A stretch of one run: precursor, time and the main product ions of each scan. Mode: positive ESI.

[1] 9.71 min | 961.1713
| M/Z | Relative intensity |
| :-: | :-: |
| 81.0311 | 3 |
| 117.0923 | 4 |
| 133.0865 | 2 |
| 175.1334 | 3 |
| 338.1037 | 3 |
| 408.2990 | 2 |
| 719.4607 | 2 |
| 795.5622 | 2 |
| 956.7528 | 2 |
| 957.3417 | 3 |
| 957.6915 | 3 |
| 957.9872 | 3 |
| 958.1889 | 22 |
| 958.5387 | 2 |
| 958.6918 | 17 |
| 959.2061 | 12 |
| 959.6679 | 19 |
| 961.1708 | 100 |

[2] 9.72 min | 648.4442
| M/Z | Relative intensity |
| :-: | :-: |
| 81.0310 | 4 |
| 101.0702 | 6 |
| 117.0889 | 7 |
| 175.1309 | 4 |
| 186.1247 | 5 |
| 215.1454 | 4 |
| 233.1709 | 4 |
| 248.1596 | 5 |
| 291.2125 | 4 |
| 331.2101 | 5 |
| 337.1030 | 70 |
| 338.1056 | 5 |
| 608.4216 | 9 |
| 629.4692 | 4 |
| 645.4797 | 5 |
| 646.4353 | 5 |
| 646.5057 | 4 |
| 648.4416 | 100 |

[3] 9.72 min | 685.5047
| M/Z | Relative intensity |
| :-: | :-: |
| 101.0697 | 12 |
| 117.0942 | 7 |
| 262.2492 | 6 |
| 263.2596 | 6 |
| 316.2878 | 6 |
| 401.2301 | 97 |
| 402.2385 | 33 |
| 403.2462 | 35 |
| 646.6080 | 7 |
| 664.6246 | 16 |
| 665.6204 | 12 |
| 667.6346 | 7 |
| 682.5877 | 10 |
| 682.6330 | 33 |
| 683.4815 | 16 |
| 683.5303 | 15 |
| 683.6342 | 18 |
| 685.5032 | 100 |

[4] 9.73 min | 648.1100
| M/Z | Relative intensity |
| :-: | :-: |
| 81.0307 | 3 |
| 99.0829 | 4 |
| 101.0725 | 7 |
| 117.0903 | 7 |
| 175.1346 | 4 |
| 233.1721 | 5 |
| 244.1628 | 3 |
| 247.8319 | 8 |
| 302.2058 | 4 |
| 302.7086 | 3 |
| 306.2092 | 3 |
| 337.1032 | 41 |
| 338.1075 | 6 |
| 608.4208 | 6 |
| 645.4973 | 11 |
| 646.4255 | 8 |
| 646.5078 | 5 |
| 648.1068 | 100 |

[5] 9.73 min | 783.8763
| M/Z | Relative intensity |
| :-: | :-: |
| 87.0450 | 5 |
| 117.0902 | 8 |
| 215.1493 | 5 |
| 302.2026 | 4 |
| 325.2188 | 5 |
| 389.2545 | 4 |
| 438.2938 | 5 |
| 447.2867 | 5 |
| 467.3136 | 4 |
| 501.2850 | 5 |
| 505.3390 | 6 |
| 737.4943 | 6 |
| 780.5316 | 5 |
| 781.2288 | 7 |
| 781.5480 | 8 |
| 781.8835 | 16 |
| 782.2278 | 24 |
| 783.8755 | 100 |

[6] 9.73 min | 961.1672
| M/Z | Relative intensity |
| :-: | :-: |
| 81.0304 | 2 |
| 117.0924 | 3 |
| 175.1315 | 2 |
| 215.1491 | 2 |
| 447.2887 | 2 |
| 792.5855 | 2 |
| 795.5415 | 2 |
| 957.1693 | 2 |
| 957.3177 | 4 |
| 957.6856 | 6 |
| 958.1913 | 14 |
| 958.3311 | 3 |
| 958.6907 | 19 |
| 959.1190 | 2 |
| 959.2047 | 11 |
| 959.3938 | 2 |
| 959.6512 | 17 |
| 961.1724 | 100 |

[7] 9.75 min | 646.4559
| M/Z | Relative intensity |
| :-: | :-: |
| 101.0706 | 16 |
| 117.0903 | 47 |
| 175.1338 | 14 |
| 186.1254 | 26 |
| 233.1775 | 18 |
| 244.1645 | 31 |
| 247.8316 | 22 |
| 273.1898 | 19 |
| 305.8777 | 13 |
| 331.2117 | 13 |
| 337.1060 | 100 |
| 359.2223 | 26 |
| 361.2386 | 34 |
| 421.9611 | 13 |
| 642.3528 | 16 |
| 643.4817 | 37 |
| 643.6048 | 14 |
| 644.4763 | 21 |

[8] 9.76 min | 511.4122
| M/Z | Relative intensity |
| :-: | :-: |
| 80.9568 | 5 |
| 132.0801 | 4 |
| 142.9405 | 24 |
| 227.1414 | 7 |
| 228.1382 | 5 |
| 254.2483 | 11 |
| 271.2760 | 6 |
| 282.2786 | 4 |
| 283.2807 | 7 |
| 310.3107 | 4 |
| 322.9816 | 4 |
| 453.2110 | 4 |
| 499.4570 | 3 |
| 509.3030 | 4 |
| 509.4355 | 4 |
| 509.5035 | 11 |
| 509.8176 | 3 |
| 511.4144 | 100 |

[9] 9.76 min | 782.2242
| M/Z | Relative intensity |
| :-: | :-: |
| 87.0437 | 52 |
| 99.0806 | 28 |
| 101.0971 | 39 |
| 117.0897 | 27 |
| 157.1227 | 35 |
| 380.2422 | 26 |
| 409.2665 | 31 |
| 447.2971 | 31 |
| 505.3340 | 28 |
| 525.3492 | 28 |
| 563.3784 | 24 |
| 621.4191 | 30 |
| 679.4655 | 36 |
| 778.5863 | 34 |
| 779.5151 | 49 |
| 779.5928 | 29 |
| 780.5919 | 42 |
| 782.2161 | 100 |

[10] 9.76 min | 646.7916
| M/Z | Relative intensity |
| :-: | :-: |
| 81.0307 | 13 |
| 117.0906 | 18 |
| 175.1338 | 12 |
| 186.1260 | 18 |
| 197.1178 | 14 |
| 215.1473 | 22 |
| 233.1716 | 16 |
| 244.1624 | 15 |
| 317.1731 | 12 |
| 337.1062 | 100 |
| 338.1104 | 21 |
| 359.2164 | 36 |
| 360.2254 | 15 |
| 361.2351 | 25 |
| 563.3887 | 16 |
| 643.4850 | 50 |
| 644.4922 | 28 |
| 644.5370 | 15 |

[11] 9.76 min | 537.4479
| M/Z | Relative intensity |
| :-: | :-: |
| 101.0691 | 3 |
| 117.0887 | 4 |
| 131.0830 | 4 |
| 142.9417 | 6 |
| 209.0767 | 5 |
| 252.0519 | 3 |
| 281.2982 | 9 |
| 282.2807 | 30 |
| 299.3071 | 13 |
| 308.2794 | 5 |
| 337.1119 | 4 |
| 346.9719 | 3 |
| 359.2146 | 4 |
| 367.6539 | 4 |
| 367.7717 | 5 |
| 505.1143 | 3 |
| 535.3435 | 5 |
| 537.4467 | 100 |

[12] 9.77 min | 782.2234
| M/Z | Relative intensity |
| :-: | :-: |
| 87.0453 | 36 |
| 99.0806 | 21 |
| 101.0957 | 16 |
| 117.0906 | 31 |
| 175.1340 | 30 |
| 215.1447 | 17 |
| 325.2173 | 15 |
| 389.2694 | 15 |
| 438.2874 | 15 |
| 447.2964 | 18 |
| 496.3299 | 26 |
| 583.3980 | 22 |
| 778.5406 | 15 |
| 778.6035 | 15 |
| 779.5222 | 22 |
| 779.5751 | 24 |
| 780.5735 | 23 |
| 782.2197 | 100 |

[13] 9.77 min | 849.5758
| M/Z | Relative intensity |
| :-: | :-: |
| 81.0333 | 6 |
| 101.0703 | 7 |
| 117.0856 | 5 |
| 157.1198 | 9 |
| 566.4289 | 6 |
| 798.0482 | 4 |
| 807.9930 | 8 |
| 808.9961 | 4 |
| 815.7246 | 4 |
| 826.5590 | 11 |
| 827.0720 | 9 |
| 845.0956 | 4 |
| 845.6177 | 5 |
| 846.6134 | 9 |
| 847.1018 | 21 |
| 847.6069 | 28 |
| 847.9092 | 8 |
| 849.5743 | 100 |

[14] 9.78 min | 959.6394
| M/Z | Relative intensity |
| :-: | :-: |
| 87.0433 | 10 |
| 99.0818 | 8 |
| 157.1174 | 8 |
| 203.1292 | 8 |
| 233.1760 | 8 |
| 621.4135 | 10 |
| 737.4975 | 10 |
| 794.6212 | 7 |
| 795.6168 | 9 |
| 936.6480 | 8 |
| 937.1435 | 13 |
| 937.6383 | 8 |
| 955.6255 | 7 |
| 956.6494 | 9 |
| 956.7263 | 6 |
| 957.1564 | 29 |
| 957.6699 | 40 |
| 959.6424 | 100 |

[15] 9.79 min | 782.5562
| M/Z | Relative intensity |
| :-: | :-: |
| 87.0440 | 23 |
| 117.0930 | 64 |
| 186.1232 | 21 |
| 305.8651 | 24 |
| 325.2166 | 27 |
| 447.3006 | 30 |
| 467.3080 | 41 |
| 496.3353 | 26 |
| 525.3408 | 24 |
| 554.3802 | 25 |
| 563.3754 | 34 |
| 583.3965 | 21 |
| 612.4182 | 21 |
| 621.4218 | 38 |
| 737.5071 | 33 |
| 779.5131 | 24 |
| 780.5110 | 29 |
| 782.5568 | 100 |

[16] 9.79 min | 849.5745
| M/Z | Relative intensity |
| :-: | :-: |
| 87.0468 | 5 |
| 101.0691 | 5 |
| 157.1195 | 6 |
| 215.1687 | 7 |
| 264.1825 | 5 |
| 677.5160 | 6 |
| 679.5184 | 6 |
| 798.0481 | 4 |
| 805.5439 | 4 |
| 808.0033 | 13 |
| 826.5790 | 7 |
| 827.0834 | 5 |
| 845.5997 | 11 |
| 846.6111 | 7 |
| 847.1004 | 24 |
| 847.5135 | 6 |
| 847.5972 | 34 |
| 849.5767 | 100 |

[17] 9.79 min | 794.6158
| M/Z | Relative intensity |
| :-: | :-: |
| 87.0449 | 6 |
| 157.1253 | 13 |
| 206.1407 | 7 |
| 261.1529 | 5 |
| 310.2861 | 5 |
| 467.3192 | 5 |
| 529.4000 | 5 |
| 597.4661 | 6 |
| 604.4009 | 4 |
| 627.3394 | 6 |
| 748.4799 | 5 |
| 790.5948 | 8 |
| 791.5341 | 23 |
| 791.6703 | 5 |
| 792.0361 | 22 |
| 792.5709 | 16 |
| 793.0626 | 4 |
| 794.6097 | 100 |

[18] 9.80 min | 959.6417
| M/Z | Relative intensity |
| :-: | :-: |
| 87.0438 | 10 |
| 117.0924 | 2 |
| 200.1278 | 4 |
| 215.1459 | 3 |
| 229.1459 | 3 |
| 794.6188 | 3 |
| 795.6128 | 4 |
| 936.6273 | 4 |
| 937.1412 | 6 |
| 938.1561 | 2 |
| 955.7030 | 7 |
| 956.2197 | 3 |
| 956.7000 | 4 |
| 956.9738 | 3 |
| 957.1627 | 23 |
| 957.3384 | 2 |
| 957.6675 | 27 |
| 959.6411 | 100 |

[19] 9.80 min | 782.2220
| M/Z | Relative intensity |
| :-: | :-: |
| 87.0449 | 51 |
| 99.0811 | 33 |
| 101.0942 | 18 |
| 117.0907 | 32 |
| 389.2564 | 20 |
| 409.2633 | 22 |
| 438.7877 | 20 |
| 447.2982 | 18 |
| 467.3061 | 44 |
| 467.8080 | 20 |
| 496.3257 | 22 |
| 496.8339 | 23 |
| 621.4255 | 18 |
| 679.4547 | 21 |
| 738.4957 | 19 |
| 779.5217 | 32 |
| 780.5749 | 33 |
| 782.2126 | 100 |

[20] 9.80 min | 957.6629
| M/Z | Relative intensity |
| :-: | :-: |
| 81.0325 | 13 |
| 87.0433 | 48 |
| 117.0901 | 15 |
| 145.0852 | 10 |
| 175.1362 | 19 |
| 200.1231 | 10 |
| 203.1293 | 12 |
| 256.1591 | 9 |
| 429.2838 | 10 |
| 794.6057 | 8 |
| 795.5284 | 9 |
| 913.6432 | 10 |
| 936.6339 | 32 |
| 937.1404 | 28 |
| 937.6384 | 9 |
| 955.6888 | 14 |
| 955.7498 | 14 |
| 957.6693 | 100 |

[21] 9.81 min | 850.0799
| M/Z | Relative intensity |
| :-: | :-: |
| 81.0304 | 11 |
| 87.0462 | 7 |
| 99.0789 | 6 |
| 337.1021 | 6 |
| 679.5284 | 10 |
| 680.5308 | 17 |
| 805.5182 | 9 |
| 807.8984 | 6 |
| 807.9918 | 11 |
| 827.0667 | 8 |
| 845.5591 | 6 |
| 846.5607 | 8 |
| 846.6353 | 9 |
| 847.0397 | 7 |
| 847.1010 | 29 |
| 847.6057 | 42 |
| 848.0905 | 22 |
| 850.0750 | 100 |

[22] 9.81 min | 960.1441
| M/Z | Relative intensity |
| :-: | :-: |
| 87.0438 | 6 |
| 99.0801 | 3 |
| 175.1354 | 3 |
| 203.1235 | 5 |
| 371.2417 | 2 |
| 591.3805 | 2 |
| 936.6318 | 5 |
| 937.1422 | 9 |
| 956.7139 | 2 |
| 956.9929 | 2 |
| 957.1642 | 28 |
| 957.4664 | 2 |
| 957.5355 | 2 |
| 957.6677 | 38 |
| 957.9984 | 2 |
| 958.1774 | 24 |
| 958.3451 | 2 |
| 960.1448 | 100 |

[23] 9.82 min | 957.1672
| M/Z | Relative intensity |
| :-: | :-: |
| 87.0439 | 55 |
| 200.1213 | 12 |
| 229.1429 | 13 |
| 255.1556 | 11 |
| 371.2401 | 17 |
| 505.3405 | 21 |
| 679.4492 | 12 |
| 873.0794 | 12 |
| 898.9465 | 12 |
| 907.6169 | 17 |
| 936.6333 | 38 |
| 937.1365 | 60 |
| 937.6423 | 30 |
| 953.6776 | 19 |
| 954.6834 | 32 |
| 954.7521 | 13 |
| 955.1951 | 29 |
| 957.1667 | 100 |

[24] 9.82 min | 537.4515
| M/Z | Relative intensity |
| :-: | :-: |
| 87.0459 | 2 |
| 125.1004 | 3 |
| 142.9401 | 3 |
| 159.1142 | 3 |
| 264.2650 | 3 |
| 270.2443 | 2 |
| 281.2966 | 4 |
| 282.2795 | 12 |
| 283.2886 | 3 |
| 285.0116 | 2 |
| 337.1123 | 4 |
| 394.9141 | 3 |
| 491.3846 | 2 |
| 502.3990 | 2 |
| 518.4591 | 3 |
| 520.5043 | 6 |
| 535.3185 | 3 |
| 537.4537 | 100 |

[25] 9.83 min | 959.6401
| M/Z | Relative intensity |
| :-: | :-: |
| 87.0435 | 9 |
| 203.1298 | 2 |
| 707.4443 | 2 |
| 908.1404 | 2 |
| 913.6379 | 2 |
| 936.6395 | 6 |
| 937.1395 | 5 |
| 937.6410 | 3 |
| 955.6628 | 2 |
| 956.6557 | 2 |
| 956.7449 | 2 |
| 956.9960 | 2 |
| 957.1633 | 32 |
| 957.2418 | 2 |
| 957.5543 | 2 |
| 957.6660 | 33 |
| 957.9942 | 2 |
| 959.6407 | 100 |

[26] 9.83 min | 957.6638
| M/Z | Relative intensity |
| :-: | :-: |
| 87.0439 | 44 |
| 117.0922 | 7 |
| 203.1269 | 7 |
| 255.2352 | 8 |
| 341.1947 | 7 |
| 371.2438 | 6 |
| 737.4979 | 7 |
| 874.1010 | 7 |
| 899.2736 | 5 |
| 936.6352 | 18 |
| 937.1458 | 35 |
| 937.6404 | 23 |
| 938.1365 | 8 |
| 954.6917 | 10 |
| 955.1903 | 18 |
| 955.6235 | 6 |
| 955.6849 | 18 |
| 957.6643 | 100 |

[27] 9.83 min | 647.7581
| M/Z | Relative intensity |
| :-: | :-: |
| 81.0312 | 11 |
| 87.0442 | 18 |
| 159.1351 | 5 |
| 267.1806 | 6 |
| 286.8509 | 6 |
| 305.8785 | 5 |
| 307.1490 | 5 |
| 313.2126 | 6 |
| 337.1056 | 100 |
| 338.1066 | 7 |
| 345.2261 | 6 |
| 563.3707 | 8 |
| 644.4909 | 10 |
| 645.4644 | 7 |
| 645.5025 | 19 |
| 645.7731 | 10 |
| 646.1105 | 13 |
| 647.7616 | 79 |

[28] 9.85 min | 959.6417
| M/Z | Relative intensity |
| :-: | :-: |
| 87.0448 | 10 |
| 175.1397 | 2 |
| 341.1897 | 1 |
| 913.6252 | 1 |
| 936.6448 | 6 |
| 937.1379 | 6 |
| 937.6390 | 3 |
| 938.1367 | 2 |
| 955.1851 | 2 |
| 955.6664 | 2 |
| 956.1694 | 2 |
| 956.2350 | 1 |
| 956.6991 | 1 |
| 957.1665 | 17 |
| 957.3329 | 1 |
| 957.6656 | 26 |
| 957.7610 | 2 |
| 959.6420 | 100 |

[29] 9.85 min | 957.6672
| M/Z | Relative intensity |
| :-: | :-: |
| 87.0447 | 58 |
| 88.0485 | 8 |
| 117.0907 | 10 |
| 200.1209 | 7 |
| 204.1311 | 6 |
| 313.1931 | 7 |
| 457.2846 | 8 |
| 475.2896 | 8 |
| 899.6199 | 7 |
| 936.6394 | 35 |
| 937.1354 | 32 |
| 937.6396 | 24 |
| 938.1171 | 6 |
| 953.7152 | 6 |
| 954.6808 | 17 |
| 955.1815 | 14 |
| 955.6841 | 16 |
| 957.6638 | 100 |

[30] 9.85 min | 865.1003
| M/Z | Relative intensity |
| :-: | :-: |
| 99.0419 | 5 |
| 99.0821 | 7 |
| 101.0702 | 5 |
| 175.1338 | 5 |
| 233.1852 | 5 |
| 255.2355 | 13 |
| 260.2365 | 5 |
| 845.5844 | 6 |
| 860.9120 | 16 |
| 861.2549 | 15 |
| 861.5744 | 9 |
| 861.6336 | 9 |
| 861.9050 | 5 |
| 862.1296 | 6 |
| 862.6228 | 19 |
| 863.1251 | 8 |
| 863.5561 | 11 |
| 865.1031 | 100 |

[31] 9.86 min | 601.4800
| M/Z | Relative intensity |
| :-: | :-: |
| 87.0441 | 6 |
| 234.0301 | 5 |
| 261.1475 | 74 |
| 262.1508 | 17 |
| 264.1976 | 4 |
| 273.8994 | 4 |
| 303.1908 | 5 |
| 319.1970 | 5 |
| 343.2288 | 8 |
| 365.1252 | 8 |
| 371.2390 | 4 |
| 413.2738 | 4 |
| 461.2393 | 5 |
| 514.4484 | 4 |
| 598.4612 | 8 |
| 599.4630 | 11 |
| 599.5173 | 5 |
| 601.4792 | 100 |

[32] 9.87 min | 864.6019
| M/Z | Relative intensity |
| :-: | :-: |
| 101.0705 | 8 |
| 203.1278 | 5 |
| 206.1421 | 5 |
| 255.2341 | 5 |
| 581.4316 | 6 |
| 692.6189 | 4 |
| 860.2543 | 11 |
| 860.5808 | 33 |
| 860.8299 | 5 |
| 860.9111 | 26 |
| 861.2556 | 11 |
| 861.3079 | 5 |
| 861.6078 | 8 |
| 861.6610 | 5 |
| 861.9404 | 7 |
| 862.1242 | 17 |
| 862.6240 | 21 |
| 864.6041 | 100 |

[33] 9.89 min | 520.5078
| M/Z | Relative intensity |
| :-: | :-: |
| 90.9758 | 6 |
| 101.0693 | 9 |
| 113.1347 | 4 |
| 252.2687 | 19 |
| 264.2693 | 100 |
| 265.2722 | 21 |
| 282.2826 | 16 |
| 283.2735 | 5 |
| 290.8296 | 5 |
| 307.2476 | 4 |
| 363.1634 | 6 |
| 502.5062 | 11 |
| 517.3439 | 11 |
| 517.4209 | 7 |
| 518.3051 | 4 |
| 518.3892 | 5 |
| 518.4272 | 8 |
| 520.5061 | 59 |

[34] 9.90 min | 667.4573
| M/Z | Relative intensity |
| :-: | :-: |
| 81.0335 | 6 |
| 87.0455 | 8 |
| 117.0898 | 8 |
| 186.1246 | 11 |
| 233.1718 | 6 |
| 311.9287 | 5 |
| 331.2042 | 6 |
| 383.2198 | 7 |
| 387.2244 | 5 |
| 387.2566 | 6 |
| 389.2509 | 5 |
| 467.3090 | 7 |
| 664.4730 | 6 |
| 664.5840 | 5 |
| 665.4604 | 9 |
| 665.4973 | 7 |
| 665.5673 | 13 |
| 667.4576 | 100 |

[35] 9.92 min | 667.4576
| M/Z | Relative intensity |
| :-: | :-: |
| 101.0980 | 3 |
| 117.0913 | 12 |
| 175.1350 | 4 |
| 186.1248 | 8 |
| 273.1883 | 6 |
| 282.2786 | 7 |
| 337.1017 | 3 |
| 345.2393 | 3 |
| 387.2452 | 5 |
| 409.7729 | 4 |
| 417.2556 | 3 |
| 420.9873 | 3 |
| 512.4164 | 3 |
| 663.4319 | 3 |
| 664.4937 | 5 |
| 665.4643 | 3 |
| 665.5356 | 11 |
| 667.4570 | 100 |

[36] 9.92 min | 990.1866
| M/Z | Relative intensity |
| :-: | :-: |
| 99.0793 | 3 |
| 117.0928 | 3 |
| 175.1212 | 3 |
| 233.1751 | 7 |
| 244.1617 | 5 |
| 349.2564 | 3 |
| 901.5982 | 6 |
| 903.1166 | 5 |
| 985.7447 | 4 |
| 986.2125 | 3 |
| 986.7080 | 4 |
| 987.1274 | 3 |
| 987.2089 | 11 |
| 987.7148 | 28 |
| 988.2120 | 9 |
| 988.5356 | 4 |
| 988.6754 | 25 |
| 990.1896 | 100 |

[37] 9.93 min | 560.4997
| M/Z | Relative intensity |
| :-: | :-: |
| 135.1212 | 5 |
| 144.0840 | 5 |
| 253.2706 | 4 |
| 259.1111 | 4 |
| 264.2648 | 9 |
| 282.2740 | 8 |
| 301.2269 | 5 |
| 310.3134 | 7 |
| 337.1120 | 6 |
| 375.3004 | 5 |
| 492.9488 | 4 |
| 514.3774 | 5 |
| 515.3247 | 8 |
| 545.6930 | 5 |
| 557.4102 | 6 |
| 557.4460 | 10 |
| 558.4341 | 9 |
| 560.5057 | 100 |

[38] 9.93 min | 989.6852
| M/Z | Relative intensity |
| :-: | :-: |
| 87.0455 | 3 |
| 99.0821 | 2 |
| 117.0933 | 4 |
| 175.1331 | 4 |
| 202.0886 | 2 |
| 621.4171 | 2 |
| 783.5430 | 2 |
| 902.6195 | 3 |
| 903.6223 | 2 |
| 985.6803 | 3 |
| 985.7524 | 4 |
| 986.1936 | 8 |
| 986.6781 | 8 |
| 986.9344 | 2 |
| 987.2203 | 12 |
| 987.7080 | 18 |
| 988.0170 | 2 |
| 989.6844 | 100 |

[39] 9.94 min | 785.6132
| M/Z | Relative intensity |
| :-: | :-: |
| 117.0894 | 2 |
| 215.1463 | 2 |
| 363.9122 | 2 |
| 409.2710 | 3 |
| 447.2905 | 2 |
| 525.3552 | 3 |
| 554.3668 | 2 |
| 563.3732 | 2 |
| 737.4985 | 3 |
| 781.8936 | 5 |
| 782.2223 | 12 |
| 782.5560 | 8 |
| 782.8853 | 6 |
| 783.5386 | 69 |
| 783.7180 | 3 |
| 783.8740 | 100 |
| 784.0557 | 2 |
| 785.6123 | 21 |

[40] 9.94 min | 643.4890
| M/Z | Relative intensity |
| :-: | :-: |
| 233.0794 | 11 |
| 301.1366 | 11 |
| 317.1746 | 91 |
| 333.2031 | 11 |
| 337.1039 | 15 |
| 357.2887 | 13 |
| 359.2055 | 14 |
| 361.2300 | 17 |
| 449.3171 | 12 |
| 639.5265 | 12 |
| 640.4072 | 57 |
| 640.4683 | 16 |
| 640.5284 | 36 |
| 640.9191 | 58 |
| 641.4709 | 70 |
| 641.5254 | 21 |
| 641.9280 | 35 |
| 643.4940 | 100 |

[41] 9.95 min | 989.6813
| M/Z | Relative intensity |
| :-: | :-: |
| 87.0451 | 2 |
| 99.0809 | 2 |
| 117.0908 | 4 |
| 175.1355 | 2 |
| 203.1362 | 2 |
| 337.0958 | 2 |
| 719.4827 | 2 |
| 914.3636 | 2 |
| 959.6550 | 3 |
| 965.6528 | 2 |
| 986.1290 | 3 |
| 986.1815 | 8 |
| 986.6869 | 8 |
| 986.7740 | 2 |
| 987.2058 | 8 |
| 987.6337 | 2 |
| 987.7121 | 19 |
| 989.6851 | 100 |

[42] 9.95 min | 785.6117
| M/Z | Relative intensity |
| :-: | :-: |
| 389.2579 | 3 |
| 409.2655 | 3 |
| 438.2865 | 3 |
| 467.3090 | 4 |
| 525.3519 | 3 |
| 612.4068 | 3 |
| 737.5003 | 3 |
| 781.8791 | 6 |
| 782.2216 | 9 |
| 782.5554 | 7 |
| 782.8821 | 6 |
| 783.1913 | 4 |
| 783.2250 | 4 |
| 783.5382 | 85 |
| 783.7614 | 3 |
| 783.8738 | 100 |
| 783.9601 | 3 |
| 785.6085 | 27 |

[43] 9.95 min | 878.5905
| M/Z | Relative intensity |
| :-: | :-: |
| 99.0782 | 6 |
| 157.1248 | 7 |
| 343.2092 | 6 |
| 807.6144 | 8 |
| 855.5969 | 10 |
| 856.0767 | 6 |
| 857.2738 | 6 |
| 857.5623 | 8 |
| 874.0839 | 6 |
| 874.6434 | 11 |
| 874.9632 | 8 |
| 875.1010 | 8 |
| 875.6129 | 9 |
| 875.6685 | 17 |
| 876.1281 | 20 |
| 876.6317 | 22 |
| 876.7291 | 8 |
| 878.5944 | 100 |

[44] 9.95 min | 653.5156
| M/Z | Relative intensity |
| :-: | :-: |
| 87.0448 | 2 |
| 187.1060 | 2 |
| 337.1047 | 100 |
| 338.1083 | 26 |
| 339.1088 | 4 |
| 367.2316 | 2 |
| 369.2352 | 6 |
| 370.2508 | 4 |
| 586.5097 | 2 |
| 588.8805 | 2 |
| 650.4200 | 3 |
| 650.4700 | 3 |
| 650.5172 | 2 |
| 651.1920 | 3 |
| 651.4394 | 3 |
| 651.4861 | 3 |
| 651.5644 | 2 |
| 653.5215 | 18 |

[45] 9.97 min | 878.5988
| M/Z | Relative intensity |
| :-: | :-: |
| 99.0820 | 11 |
| 157.1263 | 7 |
| 206.1447 | 8 |
| 293.2067 | 6 |
| 307.2612 | 5 |
| 720.5108 | 6 |
| 828.0522 | 6 |
| 856.0880 | 10 |
| 856.5982 | 7 |
| 874.5807 | 9 |
| 874.6646 | 9 |
| 875.5637 | 5 |
| 875.6555 | 18 |
| 876.1110 | 29 |
| 876.2183 | 6 |
| 876.5520 | 7 |
| 876.6202 | 44 |
| 878.5944 | 100 |

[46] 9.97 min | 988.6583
| M/Z | Relative intensity |
| :-: | :-: |
| 87.0450 | 11 |
| 99.0780 | 4 |
| 117.0921 | 4 |
| 118.0968 | 4 |
| 175.1352 | 13 |
| 203.1251 | 5 |
| 233.1713 | 5 |
| 737.5070 | 6 |
| 901.5992 | 5 |
| 938.3104 | 5 |
| 965.6573 | 9 |
| 966.1385 | 5 |
| 984.7079 | 6 |
| 985.2273 | 4 |
| 986.1855 | 26 |
| 986.6841 | 21 |
| 986.7737 | 6 |
| 988.6646 | 100 |

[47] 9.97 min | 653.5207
| M/Z | Relative intensity |
| :-: | :-: |
| 117.0893 | 6 |
| 125.0961 | 3 |
| 183.1019 | 3 |
| 204.1640 | 2 |
| 234.1712 | 2 |
| 315.1653 | 3 |
| 337.1055 | 100 |
| 338.0569 | 2 |
| 338.1092 | 16 |
| 339.1126 | 4 |
| 365.1424 | 2 |
| 369.2373 | 6 |
| 371.2216 | 2 |
| 651.4380 | 5 |
| 651.4828 | 3 |
| 651.5228 | 7 |
| 651.7419 | 2 |
| 653.5163 | 26 |

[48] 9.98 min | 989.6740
| M/Z | Relative intensity |
| :-: | :-: |
| 87.0429 | 4 |
| 117.0924 | 5 |
| 175.1257 | 4 |
| 203.1275 | 3 |
| 487.3348 | 3 |
| 563.3730 | 2 |
| 679.4662 | 3 |
| 965.6695 | 5 |
| 966.1506 | 4 |
| 966.6312 | 3 |
| 966.6749 | 3 |
| 985.7190 | 3 |
| 986.1823 | 15 |
| 986.6896 | 17 |
| 987.2022 | 28 |
| 987.7023 | 17 |
| 988.0912 | 2 |
| 989.6778 | 100 |

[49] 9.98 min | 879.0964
| M/Z | Relative intensity |
| :-: | :-: |
| 101.0726 | 5 |
| 157.1245 | 9 |
| 175.1322 | 5 |
| 565.4282 | 5 |
| 595.4158 | 5 |
| 597.4183 | 11 |
| 759.5144 | 6 |
| 855.5887 | 7 |
| 856.0941 | 17 |
| 875.6234 | 13 |
| 875.7128 | 6 |
| 875.9260 | 8 |
| 876.1194 | 14 |
| 876.5267 | 6 |
| 876.6179 | 28 |
| 876.7231 | 6 |
| 877.1160 | 11 |
| 879.0933 | 100 |

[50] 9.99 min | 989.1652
| M/Z | Relative intensity |
| :-: | :-: |
| 81.0303 | 3 |
| 87.0437 | 17 |
| 117.0894 | 4 |
| 175.1334 | 5 |
| 186.1232 | 3 |
| 447.3141 | 2 |
| 854.5868 | 2 |
| 965.6591 | 10 |
| 966.1575 | 5 |
| 966.6537 | 2 |
| 980.5035 | 2 |
| 985.7145 | 3 |
| 985.7562 | 4 |
| 986.1865 | 23 |
| 986.6833 | 18 |
| 987.2069 | 19 |
| 987.5847 | 2 |
| 989.1637 | 100 |

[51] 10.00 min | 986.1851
| M/Z | Relative intensity |
| :-: | :-: |
| 87.0463 | 35 |
| 99.0820 | 16 |
| 117.0924 | 20 |
| 175.1073 | 12 |
| 203.1308 | 28 |
| 341.1906 | 10 |
| 621.4182 | 11 |
| 680.4621 | 11 |
| 902.6203 | 11 |
| 965.6627 | 44 |
| 966.1572 | 41 |
| 966.6615 | 23 |
| 981.6824 | 9 |
| 982.1500 | 10 |
| 982.6619 | 14 |
| 983.6891 | 14 |
| 984.2090 | 36 |
| 986.1896 | 100 |

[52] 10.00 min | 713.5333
| M/Z | Relative intensity |
| :-: | :-: |
| 87.0443 | 9 |
| 223.0972 | 6 |
| 243.2165 | 6 |
| 291.2119 | 7 |
| 401.2306 | 100 |
| 402.2322 | 29 |
| 402.2701 | 7 |
| 403.2122 | 7 |
| 403.2430 | 11 |
| 427.2468 | 6 |
| 430.2558 | 7 |
| 666.7859 | 7 |
| 667.8137 | 7 |
| 709.5910 | 16 |
| 710.6012 | 15 |
| 711.4733 | 7 |
| 711.5540 | 22 |
| 713.5336 | 84 |

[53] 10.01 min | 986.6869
| M/Z | Relative intensity |
| :-: | :-: |
| 87.0437 | 54 |
| 88.0469 | 7 |
| 117.0905 | 10 |
| 175.1295 | 7 |
| 203.1299 | 12 |
| 271.1563 | 7 |
| 485.3072 | 9 |
| 621.4228 | 6 |
| 914.1307 | 6 |
| 937.1252 | 8 |
| 965.6577 | 25 |
| 966.1582 | 29 |
| 966.6548 | 17 |
| 967.1602 | 14 |
| 983.7109 | 22 |
| 984.2010 | 23 |
| 984.7271 | 13 |
| 986.6846 | 100 |

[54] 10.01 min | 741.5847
| M/Z | Relative intensity |
| :-: | :-: |
| 101.0692 | 2 |
| 255.2316 | 3 |
| 361.2211 | 2 |
| 397.3859 | 2 |
| 401.2236 | 2 |
| 403.2459 | 3 |
| 409.2718 | 2 |
| 506.5638 | 2 |
| 668.1406 | 2 |
| 699.4066 | 2 |
| 719.4790 | 2 |
| 737.5084 | 4 |
| 738.5042 | 2 |
| 738.5914 | 3 |
| 739.5114 | 5 |
| 739.5535 | 4 |
| 739.5864 | 3 |
| 741.5830 | 100 |

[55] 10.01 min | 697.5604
| M/Z | Relative intensity |
| :-: | :-: |
| 87.0422 | 5 |
| 157.1200 | 4 |
| 337.1024 | 4 |
| 385.1982 | 4 |
| 385.2365 | 3 |
| 389.2239 | 3 |
| 401.2318 | 3 |
| 403.2459 | 3 |
| 411.2628 | 5 |
| 614.4784 | 4 |
| 676.4485 | 4 |
| 694.5825 | 5 |
| 694.9769 | 6 |
| 695.2127 | 6 |
| 695.4734 | 5 |
| 695.5112 | 12 |
| 695.9692 | 4 |
| 697.5580 | 100 |

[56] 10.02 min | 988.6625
| M/Z | Relative intensity |
| :-: | :-: |
| 87.0447 | 10 |
| 117.0896 | 3 |
| 175.1307 | 2 |
| 203.1215 | 2 |
| 233.1692 | 3 |
| 533.3400 | 2 |
| 707.4638 | 2 |
| 853.5949 | 2 |
| 938.1196 | 2 |
| 965.6671 | 9 |
| 966.1562 | 8 |
| 966.2181 | 2 |
| 966.6672 | 4 |
| 967.1691 | 4 |
| 985.6874 | 2 |
| 986.1821 | 26 |
| 986.6867 | 25 |
| 988.6617 | 100 |

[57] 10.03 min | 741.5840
| M/Z | Relative intensity |
| :-: | :-: |
| 87.0432 | 3 |
| 155.1296 | 3 |
| 175.1361 | 2 |
| 223.0931 | 2 |
| 255.2371 | 3 |
| 307.1814 | 3 |
| 337.1117 | 3 |
| 381.3054 | 3 |
| 415.1674 | 3 |
| 737.4828 | 2 |
| 737.6393 | 3 |
| 738.4982 | 5 |
| 738.5684 | 6 |
| 738.6091 | 4 |
| 738.7488 | 2 |
| 739.4950 | 4 |
| 739.5712 | 8 |
| 741.5851 | 100 |

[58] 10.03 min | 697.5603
| M/Z | Relative intensity |
| :-: | :-: |
| 303.2121 | 3 |
| 361.1956 | 3 |
| 383.2237 | 7 |
| 387.2148 | 4 |
| 403.2461 | 5 |
| 479.7837 | 3 |
| 560.5006 | 4 |
| 569.3752 | 3 |
| 601.5983 | 3 |
| 611.8878 | 3 |
| 694.0112 | 3 |
| 694.4627 | 5 |
| 694.9777 | 6 |
| 695.2349 | 9 |
| 695.4736 | 9 |
| 695.5211 | 15 |
| 695.9730 | 6 |
| 697.5572 | 100 |

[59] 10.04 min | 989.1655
| M/Z | Relative intensity |
| :-: | :-: |
| 87.0446 | 5 |
| 117.0921 | 1 |
| 203.1259 | 2 |
| 233.1728 | 1 |
| 287.1860 | 1 |
| 936.6400 | 2 |
| 937.1278 | 2 |
| 965.6589 | 7 |
| 966.1710 | 5 |
| 966.6541 | 3 |
| 967.1706 | 1 |
| 979.1809 | 2 |
| 985.7435 | 3 |
| 986.0826 | 2 |
| 986.1855 | 20 |
| 986.6874 | 28 |
| 987.1948 | 23 |
| 989.1664 | 100 |

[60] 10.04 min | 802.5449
| M/Z | Relative intensity |
| :-: | :-: |
| 87.0428 | 19 |
| 115.0749 | 11 |
| 233.1718 | 15 |
| 301.2143 | 9 |
| 388.2396 | 9 |
| 591.3602 | 9 |
| 783.5641 | 8 |
| 783.8615 | 13 |
| 784.2137 | 15 |
| 799.2496 | 8 |
| 799.5513 | 14 |
| 799.6029 | 20 |
| 799.8896 | 8 |
| 800.2308 | 8 |
| 800.5479 | 47 |
| 800.6392 | 12 |
| 800.8941 | 52 |
| 802.5364 | 100 |

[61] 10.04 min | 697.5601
| M/Z | Relative intensity |
| :-: | :-: |
| 87.0453 | 6 |
| 117.0875 | 5 |
| 157.1002 | 3 |
| 219.1024 | 3 |
| 255.2302 | 4 |
| 383.2295 | 5 |
| 387.2455 | 3 |
| 401.2298 | 4 |
| 409.2701 | 4 |
| 655.4429 | 3 |
| 677.0374 | 3 |
| 694.5486 | 3 |
| 694.9805 | 8 |
| 695.2393 | 4 |
| 695.5334 | 21 |
| 695.5884 | 6 |
| 695.9733 | 13 |
| 697.5604 | 100 |

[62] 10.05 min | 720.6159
| M/Z | Relative intensity |
| :-: | :-: |
| 81.0328 | 8 |
| 175.1294 | 8 |
| 240.8447 | 8 |
| 432.3043 | 7 |
| 475.2856 | 6 |
| 493.3590 | 7 |
| 551.3310 | 6 |
| 591.3586 | 7 |
| 649.4917 | 13 |
| 649.5589 | 8 |
| 667.4545 | 10 |
| 667.7853 | 14 |
| 717.5264 | 21 |
| 718.0019 | 8 |
| 718.4723 | 7 |
| 718.5203 | 12 |
| 718.5683 | 9 |
| 720.6110 | 100 |

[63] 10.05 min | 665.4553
| M/Z | Relative intensity |
| :-: | :-: |
| 81.0308 | 44 |
| 87.0454 | 100 |
| 117.0911 | 31 |
| 175.1293 | 57 |
| 203.1251 | 33 |
| 228.8165 | 35 |
| 244.1675 | 47 |
| 255.1571 | 37 |
| 273.1861 | 43 |
| 311.2946 | 37 |
| 313.1999 | 59 |
| 341.1921 | 35 |
| 505.3317 | 34 |
| 662.4512 | 41 |
| 663.4212 | 36 |
| 663.4726 | 44 |
| 663.5121 | 36 |
| 665.4556 | 89 |

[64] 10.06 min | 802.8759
| M/Z | Relative intensity |
| :-: | :-: |
| 81.0333 | 7 |
| 87.0460 | 15 |
| 101.0698 | 7 |
| 117.0921 | 7 |
| 487.3308 | 6 |
| 778.9116 | 6 |
| 783.8674 | 9 |
| 784.2097 | 15 |
| 784.8774 | 8 |
| 795.5432 | 6 |
| 798.8987 | 8 |
| 799.5705 | 21 |
| 799.6145 | 18 |
| 800.5574 | 41 |
| 800.6594 | 8 |
| 800.8953 | 35 |
| 801.2241 | 47 |
| 802.8754 | 100 |

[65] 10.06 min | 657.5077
| M/Z | Relative intensity |
| :-: | :-: |
| 81.0271 | 8 |
| 200.1247 | 11 |
| 215.1501 | 9 |
| 279.8683 | 8 |
| 302.2077 | 9 |
| 317.1752 | 70 |
| 318.1755 | 33 |
| 319.2143 | 8 |
| 345.2027 | 15 |
| 373.2290 | 11 |
| 409.2750 | 9 |
| 496.3287 | 9 |
| 583.3881 | 11 |
| 654.4442 | 9 |
| 654.5314 | 60 |
| 655.3785 | 7 |
| 655.5331 | 41 |
| 657.5097 | 100 |

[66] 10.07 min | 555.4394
| M/Z | Relative intensity |
| :-: | :-: |
| 87.0431 | 4 |
| 89.0626 | 4 |
| 127.0819 | 4 |
| 142.9400 | 6 |
| 145.0025 | 4 |
| 203.1375 | 7 |
| 215.1044 | 14 |
| 241.1060 | 4 |
| 302.0725 | 5 |
| 511.2840 | 6 |
| 533.2902 | 4 |
| 551.6312 | 4 |
| 552.4786 | 7 |
| 552.6496 | 7 |
| 552.8761 | 4 |
| 553.3552 | 29 |
| 553.8632 | 20 |
| 555.4401 | 100 |

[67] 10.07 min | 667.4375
| M/Z | Relative intensity |
| :-: | :-: |
| 81.0312 | 64 |
| 87.0434 | 90 |
| 117.0920 | 65 |
| 186.1254 | 51 |
| 200.1226 | 46 |
| 215.1457 | 53 |
| 229.1435 | 38 |
| 233.1700 | 54 |
| 258.1591 | 46 |
| 305.8718 | 38 |
| 438.2871 | 72 |
| 554.3758 | 41 |
| 641.4326 | 37 |
| 665.1245 | 40 |
| 665.4529 | 100 |
| 665.5109 | 95 |
| 665.5811 | 63 |
| 665.7980 | 99 |

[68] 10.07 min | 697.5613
| M/Z | Relative intensity |
| :-: | :-: |
| 87.0445 | 2 |
| 267.1600 | 3 |
| 383.2176 | 3 |
| 384.2188 | 2 |
| 387.2146 | 3 |
| 389.2590 | 3 |
| 391.2386 | 2 |
| 414.3062 | 3 |
| 417.2538 | 3 |
| 680.5951 | 3 |
| 694.5567 | 3 |
| 694.9761 | 4 |
| 695.2225 | 4 |
| 695.4697 | 5 |
| 695.5237 | 10 |
| 695.7301 | 3 |
| 695.9928 | 3 |
| 697.5605 | 100 |

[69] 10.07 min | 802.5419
| M/Z | Relative intensity |
| :-: | :-: |
| 200.1198 | 7 |
| 203.1306 | 7 |
| 313.1980 | 7 |
| 335.2043 | 6 |
| 635.5173 | 6 |
| 649.4201 | 6 |
| 655.4431 | 6 |
| 783.5413 | 15 |
| 783.8697 | 12 |
| 798.5894 | 11 |
| 799.5223 | 10 |
| 799.6103 | 17 |
| 800.0241 | 13 |
| 800.2674 | 8 |
| 800.3596 | 8 |
| 800.5688 | 32 |
| 800.8766 | 24 |
| 802.5408 | 100 |

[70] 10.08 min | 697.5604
| M/Z | Relative intensity |
| :-: | :-: |
| 255.2309 | 2 |
| 383.2321 | 2 |
| 389.2276 | 2 |
| 411.2653 | 2 |
| 631.4787 | 2 |
| 665.2055 | 2 |
| 681.6316 | 2 |
| 694.4904 | 3 |
| 694.5602 | 3 |
| 694.6104 | 2 |
| 694.9728 | 2 |
| 695.2286 | 7 |
| 695.4895 | 9 |
| 695.5220 | 7 |
| 695.5803 | 4 |
| 695.7369 | 4 |
| 695.9788 | 3 |
| 697.5591 | 100 |

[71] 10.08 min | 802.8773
| M/Z | Relative intensity |
| :-: | :-: |
| 81.0347 | 5 |
| 87.0433 | 19 |
| 175.1331 | 7 |
| 200.1275 | 11 |
| 233.1784 | 5 |
| 420.9803 | 5 |
| 489.2767 | 6 |
| 734.5758 | 5 |
| 783.8660 | 9 |
| 784.5457 | 5 |
| 799.3980 | 6 |
| 799.5652 | 14 |
| 799.6170 | 10 |
| 799.9141 | 8 |
| 800.5530 | 24 |
| 800.8964 | 38 |
| 801.2181 | 27 |
| 802.8811 | 100 |

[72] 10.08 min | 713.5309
| M/Z | Relative intensity |
| :-: | :-: |
| 87.0429 | 4 |
| 121.0196 | 5 |
| 206.1389 | 6 |
| 337.0986 | 4 |
| 399.2155 | 5 |
| 401.2309 | 100 |
| 402.2361 | 18 |
| 689.4622 | 4 |
| 708.0121 | 4 |
| 709.6012 | 4 |
| 710.1335 | 4 |
| 710.2181 | 4 |
| 710.5572 | 7 |
| 711.5020 | 10 |
| 711.5502 | 11 |
| 711.6152 | 5 |
| 712.0049 | 4 |
| 713.5345 | 85 |

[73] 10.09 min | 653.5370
| M/Z | Relative intensity |
| :-: | :-: |
| 125.0972 | 3 |
| 175.1341 | 4 |
| 295.1949 | 3 |
| 317.1728 | 13 |
| 337.1062 | 100 |
| 338.0753 | 3 |
| 338.1090 | 18 |
| 339.1036 | 3 |
| 341.2043 | 2 |
| 345.2026 | 3 |
| 649.4858 | 3 |
| 650.4880 | 4 |
| 650.9199 | 3 |
| 651.4552 | 5 |
| 651.4966 | 9 |
| 651.5856 | 3 |
| 651.9575 | 9 |
| 653.5294 | 51 |

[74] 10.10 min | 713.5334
| M/Z | Relative intensity |
| :-: | :-: |
| 101.0700 | 3 |
| 179.1194 | 3 |
| 278.1848 | 4 |
| 371.2542 | 3 |
| 380.2589 | 4 |
| 401.2302 | 92 |
| 402.2338 | 22 |
| 403.2321 | 4 |
| 427.2521 | 3 |
| 429.2751 | 5 |
| 709.5590 | 5 |
| 710.5121 | 3 |
| 710.5754 | 7 |
| 711.1370 | 3 |
| 711.5059 | 11 |
| 711.5789 | 7 |
| 711.8096 | 5 |
| 713.5347 | 100 |

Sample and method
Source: Homo sapiens
Mass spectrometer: maXis
Material: feces
Title: Danone fermentation study
Accession: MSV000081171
